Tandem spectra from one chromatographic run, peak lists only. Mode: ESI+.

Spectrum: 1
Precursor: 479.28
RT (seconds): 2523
249.050 / 100; 227.133 / 10; 213.147 / 20; 185.083 / 8; 175.024 / 40; 171.141 / 12;
157.009 / 16; 146.994 / 8; 145.132 / 12; 143.049 / 12

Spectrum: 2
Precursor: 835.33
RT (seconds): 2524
833.471 / 5; 817.529 / 4; 773.315 / 17; 772.540 / 6; 649.362 / 4; 636.405 / 12;
635.376 / 100; 633.400 / 5; 359.176 / 38; 341.297 / 5

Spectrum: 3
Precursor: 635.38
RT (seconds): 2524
377.251 / 3; 361.300 / 16; 360.339 / 10; 359.227 / 100; 341.267 / 10; 303.273 / 7;
261.267 / 4

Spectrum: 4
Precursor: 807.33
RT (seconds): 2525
745.322 / 13; 621.428 / 5; 608.408 / 12; 607.386 / 100; 359.236 / 37; 303.202 / 3

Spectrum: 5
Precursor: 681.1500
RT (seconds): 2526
663.256 / 53; 481.235 / 37; 480.298 / 30; 479.277 / 100; 200.983 / 14

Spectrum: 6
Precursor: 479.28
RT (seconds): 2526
249.113 / 100; 213.131 / 15; 199.166 / 8; 185.156 / 7; 175.059 / 39; 171.165 / 15;
159.032 / 7; 157.130 / 17; 143.017 / 8; 130.923 / 7

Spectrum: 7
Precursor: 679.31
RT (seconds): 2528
480.349 / 19; 479.284 / 100; 200.985 / 11

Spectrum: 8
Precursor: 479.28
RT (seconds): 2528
249.126 / 100; 213.104 / 12; 187.088 / 12; 185.176 / 12; 174.930 / 47; 171.099 / 18;
159.087 / 12; 157.032 / 19; 144.993 / 10; 143.080 / 9

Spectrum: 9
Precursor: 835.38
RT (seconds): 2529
817.622 / 7; 774.396 / 5; 773.309 / 20; 772.303 / 7; 649.263 / 4; 636.457 / 23;
635.403 / 100; 634.720 / 8; 360.334 / 4; 359.241 / 36

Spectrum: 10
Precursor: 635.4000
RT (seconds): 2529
361.274 / 17; 360.217 / 8; 359.222 / 100; 341.293 / 11; 303.241 / 4

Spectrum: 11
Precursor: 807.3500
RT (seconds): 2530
745.315 / 13; 608.363 / 9; 607.369 / 100; 360.235 / 3; 359.208 / 37

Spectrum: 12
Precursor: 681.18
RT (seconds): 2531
663.289 / 69; 481.216 / 40; 480.271 / 31; 479.290 / 100; 200.951 / 13

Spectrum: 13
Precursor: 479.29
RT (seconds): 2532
250.123 / 23; 249.092 / 100; 213.099 / 16; 185.194 / 13; 175.063 / 33; 171.121 / 14;
168.969 / 12; 157.064 / 20; 143.075 / 14; 141.112 / 9

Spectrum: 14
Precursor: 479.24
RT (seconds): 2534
249.123 / 100; 227.158 / 10; 213.143 / 17; 187.036 / 9; 185.152 / 10; 175.064 / 35;
173.081 / 13; 171.103 / 21; 157.095 / 11; 143.003 / 8

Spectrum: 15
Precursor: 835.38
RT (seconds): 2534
817.337 / 6; 773.361 / 19; 772.348 / 10; 771.201 / 3; 636.507 / 22; 635.402 / 100;
377.169 / 3; 360.310 / 6; 359.189 / 34

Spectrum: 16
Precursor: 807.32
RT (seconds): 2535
745.173 / 15; 621.455 / 4; 607.406 / 100; 361.282 / 3; 359.311 / 35

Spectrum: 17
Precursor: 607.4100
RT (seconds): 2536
361.213 / 16; 359.205 / 100; 341.307 / 11; 303.185 / 6

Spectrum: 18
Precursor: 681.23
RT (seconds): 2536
663.272 / 100; 482.234 / 5; 481.228 / 47; 480.233 / 40; 479.245 / 89; 201.008 / 13

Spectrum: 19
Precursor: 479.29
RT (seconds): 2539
250.158 / 10; 249.056 / 100; 213.203 / 8; 199.070 / 8; 185.037 / 9; 174.998 / 47;
171.180 / 21; 157.033 / 13; 147.043 / 10; 143.038 / 8

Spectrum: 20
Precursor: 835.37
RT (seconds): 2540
817.362 / 7; 773.336 / 21; 772.379 / 11; 771.421 / 4; 698.561 / 4; 636.368 / 23;
635.331 / 100; 633.469 / 5; 360.302 / 4; 359.236 / 40

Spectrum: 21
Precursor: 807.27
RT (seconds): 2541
789.357 / 3; 745.311 / 12; 621.477 / 3; 607.320 / 100; 361.351 / 4; 359.234 / 36;
341.306 / 4

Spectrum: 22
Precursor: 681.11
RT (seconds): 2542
663.319 / 95; 481.275 / 38; 480.226 / 31; 479.228 / 100; 201.035 / 13

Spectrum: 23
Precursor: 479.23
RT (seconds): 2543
249.076 / 100; 213.100 / 19; 187.139 / 9; 185.204 / 8; 175.039 / 36; 171.114 / 22;
161.150 / 9; 157.007 / 18; 147.183 / 11; 145.144 / 10

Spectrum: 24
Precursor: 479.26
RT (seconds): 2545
249.093 / 100; 213.071 / 14; 185.136 / 9; 175.066 / 39; 171.088 / 17; 159.121 / 11;
157.101 / 17; 142.973 / 7; 140.965 / 7; 130.980 / 7

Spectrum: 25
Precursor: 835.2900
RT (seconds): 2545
817.367 / 8; 816.509 / 4; 773.305 / 25; 772.285 / 16; 771.205 / 4; 649.385 / 4;
636.432 / 12; 635.366 / 100; 633.451 / 7; 359.234 / 38

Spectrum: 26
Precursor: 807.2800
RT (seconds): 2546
745.275 / 13; 621.374 / 4; 607.378 / 100; 359.213 / 33; 341.281 / 3

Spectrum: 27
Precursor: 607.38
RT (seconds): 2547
361.300 / 16; 359.204 / 100; 341.213 / 11; 331.335 / 3; 305.199 / 4; 303.287 / 8;
261.317 / 4

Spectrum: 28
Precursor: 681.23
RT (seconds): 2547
664.270 / 7; 663.274 / 100; 482.388 / 4; 481.274 / 21; 480.279 / 19; 479.280 / 21;
201.023 / 5

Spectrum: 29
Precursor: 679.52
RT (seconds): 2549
661.366 / 3; 480.264 / 22; 479.222 / 100; 201.007 / 11

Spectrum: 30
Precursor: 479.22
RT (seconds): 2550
303.163 / 10; 249.080 / 100; 212.902 / 12; 175.080 / 34; 173.127 / 9; 171.175 / 10;
157.149 / 17; 145.071 / 8; 143.124 / 10; 132.999 / 8

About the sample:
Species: Ostreococcus marinus
Mass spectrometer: LTQ XL
Preparation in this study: Total lipid extracts of phytoplankton cultures analysed by LC-MS on an LTQ XL in positive ion mode.
Method: LTQ XL, positive mode
Extract: total lipid extract
Dataset: Eukaryotic marine phytoplankton cultures total lipid extracts positive mode
Tags: intact polar lipids, eukaryotic marine phytoplankton, phytoplankton cultures, lipids
MassIVE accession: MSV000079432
